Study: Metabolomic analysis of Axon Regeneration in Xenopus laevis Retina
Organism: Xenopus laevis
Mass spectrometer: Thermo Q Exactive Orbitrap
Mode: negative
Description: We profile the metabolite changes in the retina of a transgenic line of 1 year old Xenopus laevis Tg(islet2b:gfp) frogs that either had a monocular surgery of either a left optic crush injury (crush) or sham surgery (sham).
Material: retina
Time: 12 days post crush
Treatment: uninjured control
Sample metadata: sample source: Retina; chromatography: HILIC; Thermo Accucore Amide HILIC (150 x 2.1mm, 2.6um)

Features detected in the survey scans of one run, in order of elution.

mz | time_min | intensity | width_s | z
835.512 | 2.52 | 6.9e3 | 9 | -
314.729 | 2.52 | 6.4e3 | 20 | -
172.940 | 2.52 | 6.1e3 | 10 | -
337.081 | 2.52 | 6.1e3 | 6 | -
181.899 | 2.52 | 6.1e3 | 13 | -
433.236 | 2.52 | 5.0e3 | 8 | -
217.865 | 2.52 | 4.9e3 | 8 | -
452.923 | 2.52 | 4.8e3 | 15 | -
172.147 | 2.52 | 4.7e3 | 7 | -
87.718 | 2.52 | 4.1e3 | 44 | -
428.122 | 2.52 | 3.4e3 | 14 | -
992.556 | 2.52 | 3.1e3 | 12 | -
158.870 | 2.54 | 5.4e3 | 13 | -
195.816 | 2.58 | 6.8e3 | 10 | -
789.464 | 2.59 | 3.6e3 | 16 | -
84.950 | 2.61 | 6.2e4 | 8 | -
105.959 | 2.61 | 2.0e4 | 12 | -
170.870 | 2.61 | 1.8e4 | 5 | -
197.803 | 2.61 | 1.7e4 | 9 | -
146.965 | 2.61 | 1.3e4 | 5 | -
172.867 | 2.61 | 1.1e4 | 6 | -
155.970 | 2.61 | 8.1e3 | 7 | -
107.993 | 2.63 | 4.9e4 | 12 | -
144.991 | 2.63 | 3.7e4 | 5 | -
172.110 | 2.63 | 5.4e3 | 4 | -
87.718 | 2.65 | 3.1e3 | 21 | -
68.994 | 2.68 | 3.5e4 | 12 | -
173.084 | 2.72 | 4.9e4 | 17 | -
197.814 | 2.72 | 4.3e3 | 6 | -
116.927 | 2.72 | 3.1e3 | 8 | -
301.769 | 2.72 | 3.1e3 | 8 | -
189.857 | 2.73 | 6.3e4 | 3 | -
135.970 | 2.73 | 5.0e4 | 5 | -
186.001 | 2.73 | 4.7e4 | 4 | 1
176.817 | 2.73 | 3.8e4 | 4 | -
136.861 | 2.73 | 3.7e4 | 4 | -
189.931 | 2.73 | 3.6e4 | 4 | -
171.007 | 2.73 | 3.4e4 | 4 | -
170.870 | 2.73 | 3.1e4 | 4 | -
146.938 | 2.73 | 2.7e4 | 4 | -
259.816 | 2.73 | 2.5e4 | 4 | -
156.056 | 2.73 | 2.4e4 | 4 | -
231.931 | 2.73 | 2.0e4 | 4 | -
172.867 | 2.73 | 1.7e4 | 4 | -
231.071 | 2.73 | 1.6e4 | 5 | -
138.859 | 2.73 | 1.5e4 | 4 | -
182.896 | 2.73 | 1.4e4 | 4 | -
155.970 | 2.73 | 1.2e4 | 4 | -
206.789 | 2.73 | 1.1e4 | 6 | -
204.791 | 2.73 | 9.8e3 | 4 | -
167.931 | 2.73 | 9.0e3 | 4 | -
145.941 | 2.73 | 8.8e3 | 6 | -
159.869 | 2.73 | 8.3e3 | 5 | -
195.805 | 2.73 | 8.1e3 | 17 | -
264.135 | 2.73 | 6.9e3 | 5 | -
156.996 | 2.73 | 6.7e3 | 7 | -
245.947 | 2.73 | 6.2e3 | 4 | -
297.153 | 2.73 | 5.3e3 | 8 | -
288.088 | 2.73 | 5.0e3 | 10 | -
115.003 | 2.73 | 4.6e3 | 4 | -
188.897 | 2.73 | 4.4e3 | 4 | -
87.718 | 2.73 | 3.8e3 | 5 | -
327.024 | 2.73 | 3.6e3 | 10 | -
423.223 | 2.73 | 3.3e3 | 14 | -
137.008 | 2.75 | 5.8e4 | 4 | -
128.959 | 2.75 | 5.6e4 | 4 | -
180.899 | 2.75 | 5.4e4 | 4 | -
248.961 | 2.75 | 5.1e4 | 3 | -
129.975 | 2.75 | 5.0e4 | 3 | -
144.991 | 2.75 | 4.3e4 | 6 | -
178.977 | 2.75 | 3.2e4 | 5 | -
146.965 | 2.75 | 3.0e4 | 5 | -
316.948 | 2.75 | 2.0e4 | 3 | -
118.013 | 2.75 | 1.9e4 | 7 | -
179.902 | 2.75 | 1.6e4 | 8 | -
105.018 | 2.75 | 1.5e4 | 14 | -
119.946 | 2.75 | 1.4e4 | 4 | -
264.935 | 2.75 | 1.3e4 | 9 | -
166.832 | 2.75 | 1.3e4 | 5 | -
161.842 | 2.75 | 1.3e4 | 5 | -
102.956 | 2.75 | 1.2e4 | 4 | -
173.004 | 2.75 | 1.2e4 | 4 | -
197.963 | 2.75 | 1.2e4 | 5 | -
203.018 | 2.75 | 1.2e4 | 8 | -
197.813 | 2.75 | 1.2e4 | 9 | -
384.936 | 2.75 | 1.1e4 | 5 | -
339.200 | 2.75 | 1.1e4 | 4 | -
136.909 | 2.75 | 1.0e4 | 10 | -
188.933 | 2.75 | 9.6e3 | 6 | -
196.946 | 2.75 | 9.3e3 | 5 | -
332.922 | 2.75 | 9.2e3 | 8 | -
158.978 | 2.75 | 9.1e3 | 4 | -
215.868 | 2.75 | 8.6e3 | 8 | -
126.904 | 2.75 | 7.9e3 | 6 | -
204.944 | 2.75 | 7.6e3 | 6 | -
238.932 | 2.75 | 7.1e3 | 4 | -
126.880 | 2.75 | 7.0e3 | 7 | -
170.943 | 2.75 | 6.9e3 | 6 | -
271.006 | 2.75 | 6.9e3 | 6 | -
232.929 | 2.75 | 6.7e3 | 6 | -
